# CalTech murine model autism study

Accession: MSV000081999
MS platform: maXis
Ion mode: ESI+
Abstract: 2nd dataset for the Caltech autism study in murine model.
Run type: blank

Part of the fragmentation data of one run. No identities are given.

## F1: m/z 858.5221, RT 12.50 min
strong (>30%): 208.000 651.538 673.515 674.515 858.514
medium (5-30%): 233.171 305.983 500.042 511.335 570.883 599.522 600.511 674.565 675.537 694.812 772.510 774.463 856.503

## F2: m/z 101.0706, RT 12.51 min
strong (>30%): 101.071
weak (<5%): 97.926

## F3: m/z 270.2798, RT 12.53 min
strong (>30%): 270.282
medium (5-30%): 85.099 101.070 184.890 185.176 190.047 203.830 208.006 227.132 237.768 268.259

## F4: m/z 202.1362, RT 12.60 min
strong (>30%): 120.057 202.134
medium (5-30%): 80.947 133.977 136.948 143.090 151.985 153.998 159.968 162.910 172.118 177.975 178.955 178.979 196.973
weak (<5%): 191.998

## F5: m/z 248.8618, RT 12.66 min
strong (>30%): 80.948 124.085
medium (5-30%): 82.942 125.091 125.963 148.086 166.120 190.984 192.996 202.079 206.142 208.203 247.170
weak (<5%): 89.040

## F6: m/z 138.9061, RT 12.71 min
strong (>30%): 80.947
medium (5-30%): 116.972 126.960 138.908

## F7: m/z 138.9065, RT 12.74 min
strong (>30%): 80.948
medium (5-30%): 96.079 97.076 98.066

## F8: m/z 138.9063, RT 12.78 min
strong (>30%): 80.947
medium (5-30%): 82.945 96.080 103.954

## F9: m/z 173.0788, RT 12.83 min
strong (>30%): 173.078
medium (5-30%): 129.145 131.080 131.926
weak (<5%): 133.933

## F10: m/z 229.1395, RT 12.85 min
strong (>30%): 229.139
medium (5-30%): 147.091 148.084 154.054 160.068 161.001 163.963 179.027 185.210 186.206 186.980 188.116 189.114 204.992
weak (<5%): 83.090 212.127

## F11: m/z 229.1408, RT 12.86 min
strong (>30%): 229.141
medium (5-30%): 82.946 145.959 153.019 163.963 181.975 187.090
weak (<5%): 141.095 141.974 148.089 184.894 211.125 212.132 213.111

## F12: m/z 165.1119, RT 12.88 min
strong (>30%): 124.087 165.111
medium (5-30%): 80.949 118.965 120.077 125.077 125.105 129.970 148.088 149.087
weak (<5%): 83.060 137.127 145.951

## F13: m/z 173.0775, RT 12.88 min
strong (>30%): 173.077
medium (5-30%): 131.928 171.059

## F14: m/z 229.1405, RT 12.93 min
strong (>30%): 229.139
medium (5-30%): 80.946 82.951 118.968 119.970 120.977 129.972 130.088 130.972 142.990 145.953 147.094 148.084 186.980 189.113 211.115
weak (<5%): 163.962 167.066

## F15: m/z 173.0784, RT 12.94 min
strong (>30%): 173.078
medium (5-30%): 131.928 151.940
weak (<5%): 87.043

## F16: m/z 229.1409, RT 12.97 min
strong (>30%): 229.144
medium (5-30%): 93.069 101.961 115.963 119.973 141.986 145.953 146.952 147.054 147.951 163.960 186.986 204.993 214.098

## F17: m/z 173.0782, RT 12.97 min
strong (>30%): 173.078
medium (5-30%): 87.043 117.022 149.943 151.941

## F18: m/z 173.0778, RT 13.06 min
strong (>30%): 173.080
medium (5-30%): 87.045 130.086 149.940 151.947

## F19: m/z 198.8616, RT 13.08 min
strong (>30%): 80.948
medium (5-30%): 82.945 116.971 133.976 139.144 158.965 193.955 193.988 198.862

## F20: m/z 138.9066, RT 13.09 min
strong (>30%): 80.948
medium (5-30%): 79.025 93.049 137.106 138.907

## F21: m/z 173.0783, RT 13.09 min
strong (>30%): 173.077
medium (5-30%): 90.901 134.067 151.943

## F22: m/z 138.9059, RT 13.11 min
strong (>30%): 80.948
medium (5-30%): 79.021

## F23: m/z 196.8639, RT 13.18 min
strong (>30%): 80.947
medium (5-30%): 81.063 82.945 125.071 139.144 140.903 142.901 155.934 156.173
weak (<5%): 95.956

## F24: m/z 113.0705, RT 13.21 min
strong (>30%): 96.080 107.014 113.070
medium (5-30%): 83.059 89.003 100.010 109.980

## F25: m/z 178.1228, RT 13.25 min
strong (>30%): 119.047 178.120
medium (5-30%): 132.079 135.928 138.086 153.937 159.096

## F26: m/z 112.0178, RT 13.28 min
strong (>30%): 88.005 89.004 97.011 100.012 106.014 107.014 109.021

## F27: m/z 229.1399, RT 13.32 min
strong (>30%): 229.140
medium (5-30%): 90.980 119.979 130.083 145.953 148.089 153.136 163.965 164.967 169.986 189.072 189.112 189.924
weak (<5%): 158.964

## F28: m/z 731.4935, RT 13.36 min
strong (>30%): 184.074 686.442 687.443 731.499
medium (5-30%): 125.004 495.266 607.394 663.452 664.466 688.447 729.495
weak (<5%): 178.116 293.198 619.532 672.638 685.430 686.361 704.986

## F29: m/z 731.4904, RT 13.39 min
strong (>30%): 686.440 687.445
medium (5-30%): 184.075 439.208 670.598 685.435 688.449 731.492
weak (<5%): 440.222 495.271 663.450 664.465 689.442 728.500

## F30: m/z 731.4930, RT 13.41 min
strong (>30%): 686.445 687.443 731.495
medium (5-30%): 80.947 184.073 327.082 383.143 495.266 551.336 607.390 664.457 685.433 688.442 689.444 727.974 728.470
weak (<5%): 483.360 728.590

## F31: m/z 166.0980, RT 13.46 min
strong (>30%): 124.086 166.095
medium (5-30%): 80.950 96.920 123.092 125.079 137.969 148.088

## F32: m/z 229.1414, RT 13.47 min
strong (>30%): 229.143
medium (5-30%): 147.949 186.979 186.998 210.141
weak (<5%): 80.951 131.968 133.978 145.954 148.087 168.038 171.175 182.977 187.985 206.917

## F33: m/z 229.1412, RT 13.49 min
strong (>30%): 229.141
medium (5-30%): 119.972 129.970 145.950 149.077 159.969 162.997 163.967 181.972 186.986 189.114

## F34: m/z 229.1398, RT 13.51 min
strong (>30%): 229.143
medium (5-30%): 91.976 102.966 109.067 119.975 121.968 124.091 141.983 161.095 162.017 186.976 192.138 211.129
weak (<5%): 130.084 189.112 203.118 204.988

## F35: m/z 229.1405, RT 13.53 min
strong (>30%): 229.142
medium (5-30%): 80.948 119.974 121.974 145.953 148.086 151.107 160.970 181.975 186.983 189.116 211.127
weak (<5%): 129.972 137.094 172.085 175.108 188.116 214.101

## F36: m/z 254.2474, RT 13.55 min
strong (>30%): 80.949 254.251
medium (5-30%): 111.118 138.909 172.102 195.207 196.866 212.235 215.035 217.080 249.957
weak (<5%): 140.900

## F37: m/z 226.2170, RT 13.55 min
strong (>30%): 184.989 226.216
medium (5-30%): 90.977 96.926 97.098 117.978 119.969 141.980 142.994 158.966 159.014 161.973 163.963 179.979 182.877 184.025 186.963 188.118

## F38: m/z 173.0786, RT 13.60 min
strong (>30%): 173.077
medium (5-30%): 130.064 132.922 149.938 154.083

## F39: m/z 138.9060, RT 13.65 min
strong (>30%): 80.947 138.909
medium (5-30%): 79.023 97.075 98.956 116.971 123.073 126.965

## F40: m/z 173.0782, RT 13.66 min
strong (>30%): 173.078
medium (5-30%): 131.925 133.924 158.092

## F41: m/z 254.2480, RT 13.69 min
strong (>30%): 254.247
medium (5-30%): 80.947 87.048 97.100 125.126 137.053 137.093 138.909 156.885 171.115 172.098 191.102 196.864 212.235 235.038 236.875
weak (<5%): 96.918 148.079

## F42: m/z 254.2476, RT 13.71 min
strong (>30%): 80.947 254.244
medium (5-30%): 81.978 82.946 100.074 137.044 138.906 155.071 196.862 198.818 212.238 213.241 214.240 241.898
weak (<5%): 140.905

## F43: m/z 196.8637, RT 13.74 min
strong (>30%): 80.948
medium (5-30%): 82.941 139.098 154.125 155.151
weak (<5%): 83.083

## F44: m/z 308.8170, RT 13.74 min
strong (>30%): 80.948 138.909 140.904
medium (5-30%): 82.945 110.106 132.985 135.000 190.016 190.903 191.030 250.076 252.995 266.770 268.063 269.078 272.205 292.040 307.230

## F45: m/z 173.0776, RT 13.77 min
strong (>30%): 173.077
medium (5-30%): 87.041 131.079 137.084 169.947
weak (<5%): 155.058

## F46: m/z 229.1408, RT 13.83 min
strong (>30%): 229.139
medium (5-30%): 80.948 82.945 119.970 145.928 145.955 163.970 167.068 170.194 171.063 179.224 186.985 187.986 204.000 211.123
weak (<5%): 142.987

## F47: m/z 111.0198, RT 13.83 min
strong (>30%): 107.011 107.987

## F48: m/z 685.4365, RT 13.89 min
strong (>30%): 685.436
weak (<5%): 147.011 148.012 176.066 242.967 265.111 309.178 343.788 345.865 354.067 365.225 452.004 463.158 473.675 496.819 554.475 569.459 682.140

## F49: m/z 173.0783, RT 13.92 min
strong (>30%): 173.079
medium (5-30%): 112.114 133.929 139.985
weak (<5%): 97.067

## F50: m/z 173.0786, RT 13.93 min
strong (>30%): 173.078
medium (5-30%): 87.046 88.046 113.097 128.144 133.930 149.941
weak (<5%): 144.096

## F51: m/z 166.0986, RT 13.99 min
strong (>30%): 166.098
medium (5-30%): 80.948 83.060 95.064 120.079 121.973 124.081 125.084 148.082
weak (<5%): 146.953

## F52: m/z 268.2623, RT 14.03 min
strong (>30%): 80.948 268.263
medium (5-30%): 82.944 97.103 98.060 172.094 173.076 186.115 198.866 209.229 223.044 226.036 226.255 227.253 231.095

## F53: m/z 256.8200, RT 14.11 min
strong (>30%): 80.947 255.252
medium (5-30%): 82.944 90.983 138.907 140.897 149.069 158.967 162.057 190.034 198.868 213.236 215.088 239.153 255.119

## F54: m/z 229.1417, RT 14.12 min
strong (>30%): 229.139
medium (5-30%): 181.980 186.984 211.131
weak (<5%): 91.981 119.061 119.970 128.962 130.083 145.955 146.956 153.138 163.959 167.063 169.924 174.949 175.030 175.996

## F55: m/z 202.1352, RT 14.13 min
strong (>30%): 82.947 120.057 202.136
medium (5-30%): 122.055 135.002 141.923 161.965 162.101 180.916 188.093

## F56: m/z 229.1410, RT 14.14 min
strong (>30%): 229.142
medium (5-30%): 119.975 145.948 163.964 187.055 188.958 211.129
weak (<5%): 94.061 107.966 118.965 130.974 136.074 145.080 147.940 162.998 168.066 169.983 186.978

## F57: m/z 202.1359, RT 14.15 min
strong (>30%): 120.057
medium (5-30%): 82.948 120.081 122.057 149.984 154.987 160.903 161.105 161.970 166.161 169.072 178.984 202.134

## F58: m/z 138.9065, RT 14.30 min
strong (>30%): 80.947
medium (5-30%): 82.947

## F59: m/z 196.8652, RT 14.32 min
strong (>30%): 80.947
medium (5-30%): 83.087 127.122 137.838 138.903 140.066 156.179

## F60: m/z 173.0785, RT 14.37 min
strong (>30%): 173.078
medium (5-30%): 96.091 112.063 133.934
weak (<5%): 131.934 155.071

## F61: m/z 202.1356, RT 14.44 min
strong (>30%): 120.057 202.137
medium (5-30%): 80.948 82.944 122.060 135.005 147.119 161.971 170.076 179.980
weak (<5%): 144.052 162.907 183.176

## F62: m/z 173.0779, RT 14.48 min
strong (>30%): 173.080
medium (5-30%): 88.045 104.992 114.078 151.921

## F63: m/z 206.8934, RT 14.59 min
strong (>30%): 80.947
medium (5-30%): 123.094 124.087 149.064 164.095 165.098 181.112

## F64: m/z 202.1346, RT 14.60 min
strong (>30%): 120.058 202.138
medium (5-30%): 82.944 98.059 120.036 133.981 146.071 156.991 157.114 162.897 182.963 185.104
weak (<5%): 161.964

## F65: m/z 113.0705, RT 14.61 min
strong (>30%): 110.016 113.069
medium (5-30%): 83.058 98.007 108.016

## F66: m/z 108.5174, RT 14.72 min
strong (>30%): 87.004 95.011 96.009 97.009 98.011 106.014
medium (5-30%): 79.935 85.005 86.007 90.948 91.901 97.983 98.946 100.014 103.007

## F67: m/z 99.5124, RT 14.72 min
strong (>30%): 87.003 88.005 96.010 97.010
medium (5-30%): 89.001 98.007
weak (<5%): 77.999 79.001 82.996 83.996 90.949 93.003

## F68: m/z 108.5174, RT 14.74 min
strong (>30%): 77.998 86.007 87.003 96.009 98.013
medium (5-30%): 88.000 89.004 94.012 95.012 97.010 97.952 98.952 99.946 104.999 106.017
weak (<5%): 90.899 94.926

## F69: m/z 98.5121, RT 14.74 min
strong (>30%): 87.004 88.006 96.009 97.009
medium (5-30%): 82.996 83.996 86.010 90.947 96.036
weak (<5%): 77.999 78.997 89.000 89.949

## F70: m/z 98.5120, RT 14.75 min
strong (>30%): 87.004 96.010 97.009
medium (5-30%): 77.999 79.000 86.008 88.003 95.010

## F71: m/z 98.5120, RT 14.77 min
strong (>30%): 87.004 96.010
medium (5-30%): 78.000 95.011 97.010
weak (<5%): 86.004 88.005

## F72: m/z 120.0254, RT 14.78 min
strong (>30%): 94.012 97.016 100.957 104.955 108.014 111.014 111.964 112.935 113.959 114.979 115.960 116.971 117.953 120.029
medium (5-30%): 89.962 92.901 96.937 106.033

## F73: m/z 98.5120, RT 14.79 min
strong (>30%): 87.004 96.009
medium (5-30%): 77.999 86.007 88.005 95.012 97.010

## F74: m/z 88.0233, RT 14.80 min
strong (>30%): 77.003 77.997 85.006 86.005
